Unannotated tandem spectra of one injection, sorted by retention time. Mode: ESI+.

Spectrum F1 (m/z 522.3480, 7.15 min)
abundant, above 30% of base peak: 184.0527
less abundant, 10-30%: 433.2828	520.3318
low abundance, below 10%: 86.0631	104.0784	124.9735	195.0805	237.0872	258.0945	363.1701	417.2950	434.2867	519.2254

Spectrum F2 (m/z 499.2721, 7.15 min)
abundant, above 30% of base peak: 236.1340	499.2704
less abundant, 10-30%: 237.1359	480.3615
low abundance, below 10%: 123.0152	144.0780	149.1049	154.9879	184.0533	268.2472	311.0118	366.1615	367.1620	481.3692	496.3603	497.2296	497.3793

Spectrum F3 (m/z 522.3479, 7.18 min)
abundant, above 30% of base peak: 184.0526
less abundant, 10-30%: 104.0792	433.2870	434.2896	520.3552
low abundance, below 10%: 86.0651	122.0712	123.0891	181.0583	185.0550	209.0574	251.1189	435.3089	461.3096	519.2639	520.4025

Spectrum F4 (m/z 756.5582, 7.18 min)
abundant, above 30% of base peak: 184.0530	276.2545
less abundant, 10-30%: 259.2281	277.2594	394.3264	556.5071	574.5164
low abundance, below 10%: 185.0556	247.2277	294.2666	298.2623	336.2791	364.3144	376.3134	544.5065	557.5100	558.5194	575.5165	673.5380	736.5765	737.5743	756.5582

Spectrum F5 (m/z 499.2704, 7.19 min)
abundant, above 30% of base peak: 236.1322
less abundant, 10-30%: 237.1369	480.3640	499.2734
low abundance, below 10%: 105.0405	123.0129	131.0299	133.0769	135.0598	137.0710	144.0787	181.0631	221.1369	253.0882	295.1349	481.3648	482.3775	497.2763

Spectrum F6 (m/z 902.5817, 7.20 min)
abundant, above 30% of base peak: 599.5031	600.5065
less abundant, 10-30%: 601.5091
low abundance, below 10%: 95.0555	121.0742	123.0896	188.0712	206.0842	220.0194	245.2100	263.2227	268.0432	283.9852	286.0547	304.0670	305.9684	337.2653	602.5131	818.5369	819.5405	866.5610	902.5836

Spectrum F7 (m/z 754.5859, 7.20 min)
abundant, above 30% of base peak: 184.0527	276.2553	751.6307
less abundant, 10-30%: 259.2271	277.2573	394.3251	556.5078	574.5170	752.6355
low abundance, below 10%: 185.0565	236.1332	294.2667	298.2611	488.3895	489.3957	557.5079	558.5228	575.5190	736.5735	737.5778	750.6312	751.5590

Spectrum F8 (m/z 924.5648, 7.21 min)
abundant, above 30% of base peak: 290.0271	326.0508	924.5632
less abundant, 10-30%: 205.9991	308.0406	327.0528	621.4877	719.4651
low abundance, below 10%: 163.9861	184.0513	228.0694	291.0247	324.9930	599.5036	600.5130	622.4918	720.4731	762.5000	763.5129	804.5588	888.5415	889.5497

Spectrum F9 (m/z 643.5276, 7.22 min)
abundant, above 30% of base peak: 643.5280
low abundance, below 10%: 101.0367	123.0151	123.0909	137.1082	165.0910	184.0563	266.9915	281.1229	314.2833	340.2837	356.0631	549.4829	640.4462	640.9429	641.3056	641.5077

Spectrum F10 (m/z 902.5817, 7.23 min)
abundant, above 30% of base peak: 599.5031	600.5059
less abundant, 10-30%: 601.5084
low abundance, below 10%: 95.0564	123.0902	152.0474	188.0708	206.0842	220.0190	263.2215	268.0439	283.9853	286.0564	304.0670	305.9692	337.2646	818.5386	819.5382	866.5634	867.5590	884.5667	902.5850

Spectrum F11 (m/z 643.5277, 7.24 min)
abundant, above 30% of base peak: 643.5267
low abundance, below 10%: 195.0790	255.0975	281.2291	282.2640	299.2971	339.2762	411.1900	605.5410	640.4454	640.9473	641.3096	641.4424	641.5199

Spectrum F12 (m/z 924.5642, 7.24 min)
abundant, above 30% of base peak: 290.0276	326.0491	924.5616
less abundant, 10-30%: 308.0378	327.0522	599.5023	719.4650
low abundance, below 10%: 163.9861	184.0519	206.0008	228.0673	291.0326	324.9872	355.0596	621.4843	622.4904	720.4659	762.5125	804.5529	888.5354	889.5391	906.5571

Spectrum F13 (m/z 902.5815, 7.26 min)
abundant, above 30% of base peak: 599.5022	600.5062
less abundant, 10-30%: 305.9684	601.5106
low abundance, below 10%: 152.0463	184.0529	188.0720	206.0849	220.0193	263.2232	267.9897	268.0441	283.9855	286.0549	304.0660	306.9705	603.5335	818.5363	819.5480	866.5612	867.5620	902.5815

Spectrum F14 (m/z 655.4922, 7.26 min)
abundant, above 30% of base peak: 268.2496	282.2643	300.2765	638.6084	655.4916
less abundant, 10-30%: 250.2391	264.2549	265.2356	286.2622	620.5927	639.6092	653.4748
low abundance, below 10%: 95.0562	236.2207	251.2206	254.2319	269.2536	272.2411	319.2137	337.2601	621.5895	640.6115

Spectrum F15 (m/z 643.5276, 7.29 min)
abundant, above 30% of base peak: 643.5275
low abundance, below 10%: 95.0583	123.0157	123.0502	125.0721	143.0444	169.0234	175.0158	237.0597	281.2885	282.2728	310.2922	311.1256	339.2841	340.2832	565.5631	605.5367	641.3059

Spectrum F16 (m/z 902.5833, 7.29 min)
abundant, above 30% of base peak: 305.9673	599.5033	600.5061
less abundant, 10-30%: 601.5079
low abundance, below 10%: 109.0713	123.0885	163.1258	184.0520	188.0725	220.0211	263.2207	267.9919	283.9866	286.0536	304.0681	602.5149	603.5408	604.5336	643.5325	818.5403	867.5540	902.5945

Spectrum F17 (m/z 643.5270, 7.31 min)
abundant, above 30% of base peak: 643.5279
low abundance, below 10%: 165.1431	181.0679	222.0977	279.1497	283.2693	310.2944	311.3021	340.2808	341.2851	565.5621	605.5377	641.3024	641.4653	641.5292

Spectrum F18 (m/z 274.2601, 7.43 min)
abundant, above 30% of base peak: 274.2594
less abundant, 10-30%: 230.0791	256.2472
low abundance, below 10%: 88.0464	102.0618	104.0369	106.0583	107.0585	203.0711	204.0700	212.2271	215.1212	230.1189	231.1312	254.2332	272.1316

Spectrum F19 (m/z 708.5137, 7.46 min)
abundant, above 30% of base peak: 495.2616	551.3260	552.3355	607.3923	608.3927	663.4520	664.4556
less abundant, 10-30%: 496.2662	609.4036	643.5298	665.4620
low abundance, below 10%: 109.0732	197.0570	363.1673	439.2029	440.1970	497.2720	553.3335	564.5044	595.4593	705.3910	708.5184

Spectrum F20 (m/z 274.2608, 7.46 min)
abundant, above 30% of base peak: 274.2610
less abundant, 10-30%: 102.0617	106.0573	133.0765	203.0630	230.0789	230.1239	254.2341	256.2456	272.1311
low abundance, below 10%: 86.0620	88.0438	133.9067	135.0887	148.0647	149.1115	233.1196	255.2418

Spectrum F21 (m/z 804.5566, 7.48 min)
abundant, above 30% of base peak: 146.9577	621.4847	622.4873	745.4807	746.4865	804.5567
less abundant, 10-30%: 599.5018	600.5054
low abundance, below 10%: 86.0657	121.0744	147.9620	164.9707	184.0525	207.9788	265.2367	463.2176	467.2493	500.3087	526.3291	601.5121	623.4940	747.4885

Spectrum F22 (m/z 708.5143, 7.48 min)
abundant, above 30% of base peak: 495.2609	551.3263	552.3323	607.3914	608.3958	663.4528	664.4587
less abundant, 10-30%: 439.1969	496.2679	553.3301	643.5312	665.4654
low abundance, below 10%: 109.0725	440.1939	497.2688	564.5065	565.5068	595.4672	609.4017	644.5339	666.4737	706.4609

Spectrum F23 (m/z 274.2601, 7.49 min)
abundant, above 30% of base peak: 274.2602
less abundant, 10-30%: 106.0570	203.0666	230.0787	256.2487
low abundance, below 10%: 88.0455	100.0438	102.0623	111.0146	125.0699	140.1189	148.0639	179.0645	212.2213	230.2278	248.0875	257.2542	272.1300

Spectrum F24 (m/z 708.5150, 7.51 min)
abundant, above 30% of base peak: 495.2635	551.3247	552.3314	607.3898	608.3902	663.4553	664.4600
less abundant, 10-30%: 496.2666	564.5057	643.5289
low abundance, below 10%: 95.0544	104.0780	339.2760	439.2003	440.2017	497.2575	553.3378	573.4821	595.4669	609.3922	644.5331	665.4578

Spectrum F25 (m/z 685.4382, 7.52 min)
abundant, above 30% of base peak: 685.4378
low abundance, below 10%: 105.0405	123.0157	175.0128	209.0613	321.1904	339.2775	340.2843	355.0556	496.2641	497.2808	552.3380	553.3429	565.5698	575.4990	609.3983	617.5025	618.5098	683.5159	683.5585	683.6186

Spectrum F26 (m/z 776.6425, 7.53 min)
abundant, above 30% of base peak: 184.0531	776.6428
less abundant, 10-30%: 514.4086
low abundance, below 10%: 86.0659	124.9729	146.9561	236.1314	480.3655	496.3941	498.3746	499.3710	515.4149	758.5984	759.6030	773.6049	774.5869

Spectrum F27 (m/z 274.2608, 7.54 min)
abundant, above 30% of base peak: 274.2600
less abundant, 10-30%: 106.0601	256.2481	272.1302
low abundance, below 10%: 70.0318	88.0425	93.0400	102.0634	117.0412	125.0685	191.0683	191.0879	203.0664	214.1219	230.0849	230.1216	230.2327	233.1249	254.2322	257.2551

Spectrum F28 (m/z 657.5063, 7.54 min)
abundant, above 30% of base peak: 657.5070
less abundant, 10-30%: 655.4916
low abundance, below 10%: 133.0746	181.0664	263.2231	295.1389	301.2150	310.2948	319.2145	336.2591	339.2783	340.2809	375.2469	601.5066	655.3450	655.4137

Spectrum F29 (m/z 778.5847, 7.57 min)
abundant, above 30% of base peak: 184.0527	778.5850
less abundant, 10-30%: 776.6450
low abundance, below 10%: 124.9735	185.0562	236.1331	498.3746	514.4080	515.4146

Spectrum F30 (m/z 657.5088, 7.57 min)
abundant, above 30% of base peak: 655.4914	657.5055
less abundant, 10-30%: 319.2115
low abundance, below 10%: 105.0400	121.0748	149.1064	195.0796	299.2964	301.1994	320.2281	339.2739	340.2802	375.2462	376.2409	381.1885	655.2902	655.3768

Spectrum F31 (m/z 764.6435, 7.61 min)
abundant, above 30% of base peak: 764.6441
less abundant, 10-30%: 500.3912	502.4077
low abundance, below 10%: 101.0409	120.9399	144.0755	163.9859	236.1320	480.3658	482.3790	484.3997	498.3755	499.3776	501.3968	503.4140	577.5186	601.5180	623.5025	643.5256	674.5356	761.5914	762.6262

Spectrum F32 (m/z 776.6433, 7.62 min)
abundant, above 30% of base peak: 184.0529	776.6444
less abundant, 10-30%: 514.4070
low abundance, below 10%: 86.0652	124.9737	146.9579	185.0563	236.1339	480.3617	496.3947	498.3771	499.3792	512.3542	515.4134	643.5247	686.5434	758.5986	773.6156	774.5925

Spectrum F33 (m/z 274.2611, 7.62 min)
abundant, above 30% of base peak: 274.2593
less abundant, 10-30%: 106.0573	230.0773	230.1243	256.2457
low abundance, below 10%: 88.0464	93.0376	135.0887	161.1082	231.1331	254.2316	272.1311

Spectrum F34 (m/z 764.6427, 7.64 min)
abundant, above 30% of base peak: 764.6441
less abundant, 10-30%: 236.1333	500.3908	502.4066
low abundance, below 10%: 163.9866	237.1372	480.3619	482.3792	484.3978	485.4008	498.3777	499.3822	501.3965	503.4126	601.5156	623.5010	643.5266	674.5122	674.5388	675.5382	761.5972	762.6282

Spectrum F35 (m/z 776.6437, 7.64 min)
abundant, above 30% of base peak: 184.0526	776.6436
less abundant, 10-30%: 514.4073
low abundance, below 10%: 86.0644	124.9736	236.1328	480.3667	496.3895	498.3782	499.3831	515.4109	643.5247	686.5493	758.5934	773.6138	774.5916

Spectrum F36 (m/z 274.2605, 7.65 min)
abundant, above 30% of base peak: 256.2477	274.2590
less abundant, 10-30%: 88.0449	272.1287
low abundance, below 10%: 70.0319	100.0448	102.0634	105.0415	106.0583	117.0427	191.0664	203.0699	218.0906	230.1245	231.0979	254.2440	257.2538

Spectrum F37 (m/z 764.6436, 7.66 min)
abundant, above 30% of base peak: 764.6442
less abundant, 10-30%: 236.1324	500.3919	502.4075
low abundance, below 10%: 101.0402	120.9380	144.0787	163.9850	480.3600	482.3795	484.3941	498.3759	499.3810	501.3972	503.4103	601.5175	603.5243	623.5020	674.5423	721.4803	761.6105	762.6213

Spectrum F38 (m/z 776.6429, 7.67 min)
abundant, above 30% of base peak: 184.0529	776.6438
less abundant, 10-30%: 514.4066
low abundance, below 10%: 86.0662	124.9739	236.1328	480.3656	496.4012	498.3773	499.3792	515.4117	595.4684	773.6113	774.5938

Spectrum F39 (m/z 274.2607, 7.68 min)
abundant, above 30% of base peak: 274.2590
less abundant, 10-30%: 106.0577	256.2517
low abundance, below 10%: 88.0423	102.0590	105.0397	107.0580	191.0651	202.0572	203.0687	230.0784	231.1200	231.2341	254.2341	272.1324

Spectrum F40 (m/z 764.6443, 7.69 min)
abundant, above 30% of base peak: 764.6439
less abundant, 10-30%: 236.1333	500.3918	502.4074
low abundance, below 10%: 120.9401	163.9864	480.3585	482.3781	484.3985	498.3766	499.3783	501.3964	503.4099	601.5217	603.5286	623.5050	624.5028	674.5040	674.5356	721.4827	761.6170	762.6242

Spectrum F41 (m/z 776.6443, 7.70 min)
abundant, above 30% of base peak: 184.0531	776.6456
less abundant, 10-30%: 514.4068
low abundance, below 10%: 86.0634	124.9754	146.9550	236.1312	355.0599	480.3649	496.3935	498.3771	499.3759	515.4116	516.4153	595.4698	686.5396	773.6224	774.5987

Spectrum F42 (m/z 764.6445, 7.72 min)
abundant, above 30% of base peak: 764.6446
less abundant, 10-30%: 236.1327	500.3908	502.4068
low abundance, below 10%: 120.9383	163.9857	237.1360	480.3631	482.3803	484.4014	498.3801	499.3806	501.3939	503.4088	601.5165	623.4999	624.5057	674.5123	674.5396	721.4850	761.6225	762.6242

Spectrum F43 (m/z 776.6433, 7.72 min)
abundant, above 30% of base peak: 184.0528	776.6441
less abundant, 10-30%: 514.4077
low abundance, below 10%: 86.0660	124.9747	236.1323	237.1336	355.0616	480.3649	496.3938	498.3758	499.3824	515.4070	516.4111	686.5424	773.6166	774.5975

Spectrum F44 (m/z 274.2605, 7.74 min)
abundant, above 30% of base peak: 274.2598
less abundant, 10-30%: 106.0569	256.2485
low abundance, below 10%: 88.0435	93.0401	95.0559	102.0626	105.0414	112.0483	117.0405	148.0672	175.0151	203.0651	230.2329	233.1085	256.0971	257.2489	272.1270

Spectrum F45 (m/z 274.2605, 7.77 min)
abundant, above 30% of base peak: 274.2605
less abundant, 10-30%: 106.0574	256.2484	272.1300
low abundance, below 10%: 70.0303	88.0433	105.0398	119.0594	178.0569	191.0668	203.0675	230.1217	230.2310	231.0788	231.1187	254.2307	257.2551	259.0675

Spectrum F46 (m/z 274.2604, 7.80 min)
abundant, above 30% of base peak: 274.2598
less abundant, 10-30%: 88.0440	256.2497
low abundance, below 10%: 70.0313	91.0233	100.0468	102.0609	106.0603	166.9790	191.0661	203.0634	230.0772	230.1260	230.2274	254.2320	272.1349

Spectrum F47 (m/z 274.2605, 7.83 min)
abundant, above 30% of base peak: 274.2604
less abundant, 10-30%: 88.0447	256.2447
low abundance, below 10%: 97.0345	102.0626	106.0583	119.0615	121.0729	128.0570	129.0442	170.0655	191.0668	193.0756	203.0661	230.0788	230.1223	230.2315	254.2343	257.2484	272.1300

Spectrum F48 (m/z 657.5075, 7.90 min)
abundant, above 30% of base peak: 657.5081
low abundance, below 10%: 76.0436	176.0436	203.0373	210.0668	236.0821	253.0970	282.2635	283.2762	295.1429	319.2151	320.2207	341.2147	377.2609	437.1891	655.3735	655.5987

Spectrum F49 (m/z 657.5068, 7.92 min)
abundant, above 30% of base peak: 657.5081
less abundant, 10-30%: 319.2109
low abundance, below 10%: 176.0443	200.9560	253.0837	255.1139	267.1050	282.2704	310.3146	327.1760	339.2700	341.1957	365.0948	365.1893	377.2591	655.3854	655.5098	655.5812

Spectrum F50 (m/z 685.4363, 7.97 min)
abundant, above 30% of base peak: 685.4374
low abundance, below 10%: 122.0732	175.0124	181.0593	284.1713	299.2930	367.1685	381.1669	415.2495	496.2667	573.4938	575.5107	622.0223	682.2685	683.3602	683.6375

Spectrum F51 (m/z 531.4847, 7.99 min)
abundant, above 30% of base peak: 531.4843
less abundant, 10-30%: 175.0136	365.0970
low abundance, below 10%: 95.0544	101.0333	105.0414	176.0467	181.0622	203.0324	360.9134	529.4161	529.4511

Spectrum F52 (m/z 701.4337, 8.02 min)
abundant, above 30% of base peak: 645.3700	646.3728
less abundant, 10-30%: 601.5198	602.5287
low abundance, below 10%: 95.0557	121.0742	123.0133	251.0696	265.2441	277.1017	337.2687	365.0948	563.5001	564.5081	600.5121	603.5367	647.3768	671.3821	698.6583	699.3912	699.5863	699.6455

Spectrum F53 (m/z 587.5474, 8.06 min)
abundant, above 30% of base peak: 587.5498
low abundance, below 10%: 104.0794	109.0358	123.0134	176.0478	192.9872	193.0992	205.0687	211.0794	251.1126	289.1393	331.2162	365.1006	584.2664	585.4739	585.5724

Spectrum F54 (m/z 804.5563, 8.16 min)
abundant, above 30% of base peak: 146.9578	621.4865	622.4903	745.4832	804.5568
less abundant, 10-30%: 599.5070	600.5108	746.4808	801.5890
low abundance, below 10%: 86.0663	135.0963	164.9733	184.0531	207.9803	463.2170	601.5134	623.4935	687.6290	692.6165	747.4891	765.4485	802.5922

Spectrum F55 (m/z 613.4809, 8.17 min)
abundant, above 30% of base peak: 331.2140	332.2173
low abundance, below 10%: 121.0849	197.0578	281.2810	282.2650	299.2940	309.3136	310.3068	311.3049	327.3225	333.2299	565.5653	611.3779	613.4865

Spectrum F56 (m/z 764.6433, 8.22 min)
abundant, above 30% of base peak: 764.6429
less abundant, 10-30%: 500.3885	502.4054
low abundance, below 10%: 101.0431	163.9863	175.0112	236.1325	480.3630	482.3799	484.3924	498.3741	501.3929	503.4084	623.4986	639.5013	673.5370	674.5431	693.6209	694.6254	721.4774	761.6168	762.6211

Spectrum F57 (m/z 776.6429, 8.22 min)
abundant, above 30% of base peak: 184.0529	776.6421
less abundant, 10-30%: 236.1338	514.4053
low abundance, below 10%: 86.0661	124.9735	480.3616	496.3965	498.3774	499.3790	515.4087	516.4156	601.5239	613.4788	639.4963	640.5089	686.5384	687.5067	692.6190	773.6093	774.5047	774.5862

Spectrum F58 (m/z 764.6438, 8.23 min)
abundant, above 30% of base peak: 764.6430
less abundant, 10-30%: 500.3934	502.4072
low abundance, below 10%: 101.0431	104.0782	163.9848	175.0128	236.1347	480.3644	482.3818	484.4003	498.3759	499.3782	501.3947	503.4068	623.5013	639.5007	674.5435	675.5455	693.6205	761.6152	762.6330

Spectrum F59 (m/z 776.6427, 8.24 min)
abundant, above 30% of base peak: 184.0529	776.6463
less abundant, 10-30%: 498.3758	514.4053
low abundance, below 10%: 86.0641	161.9915	236.1325	480.3646	481.3797	496.3957	499.3789	515.4103	516.4131	639.4966	640.5067	686.5437	687.5253	773.5194	773.6584	774.5180	774.5905	774.6412

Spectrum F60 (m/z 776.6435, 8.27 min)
abundant, above 30% of base peak: 184.0525	776.6433
less abundant, 10-30%: 514.4088	515.4116	639.4944
low abundance, below 10%: 86.0659	144.0786	160.9968	161.9912	162.9766	236.1315	480.3596	496.4014	497.4041	498.3737	499.3822	640.5016	641.5122	687.5162	773.6546	774.5104	774.5949

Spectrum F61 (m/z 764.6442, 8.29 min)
abundant, above 30% of base peak: 764.6432
less abundant, 10-30%: 500.3925	502.4057
low abundance, below 10%: 101.0416	163.9847	175.0121	236.1325	480.3643	482.3821	484.3943	498.3742	501.3946	503.4085	601.5141	603.5316	623.5024	639.4996	640.5085	673.5327	674.5455	761.6111	762.6244

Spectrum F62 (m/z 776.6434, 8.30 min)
abundant, above 30% of base peak: 184.0528	776.6423
less abundant, 10-30%: 498.3763	514.4062
low abundance, below 10%: 101.0414	124.9707	160.9961	236.1331	480.3586	496.4070	499.3754	515.4124	516.4127	595.4648	639.4954	687.5201	689.5101	739.4254	773.3724	773.5850	774.5109	774.5914

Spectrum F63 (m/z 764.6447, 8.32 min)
abundant, above 30% of base peak: 764.6442
less abundant, 10-30%: 500.3901	502.4076	674.5437
low abundance, below 10%: 101.0416	144.0767	163.9849	236.1326	480.3688	482.3745	483.3801	484.4002	498.3721	501.3942	503.4109	603.5247	623.5020	639.4973	640.4999	675.5372	761.6113	762.6206

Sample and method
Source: Amanita phalloides
Acquired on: impact HD
Material: mushroom fruiting body tissue
Setting: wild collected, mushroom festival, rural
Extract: methanol
Study: Mount Pisgah Mushrooms 2019 Samples
Keywords: Mushrooms, Mount Pisgah
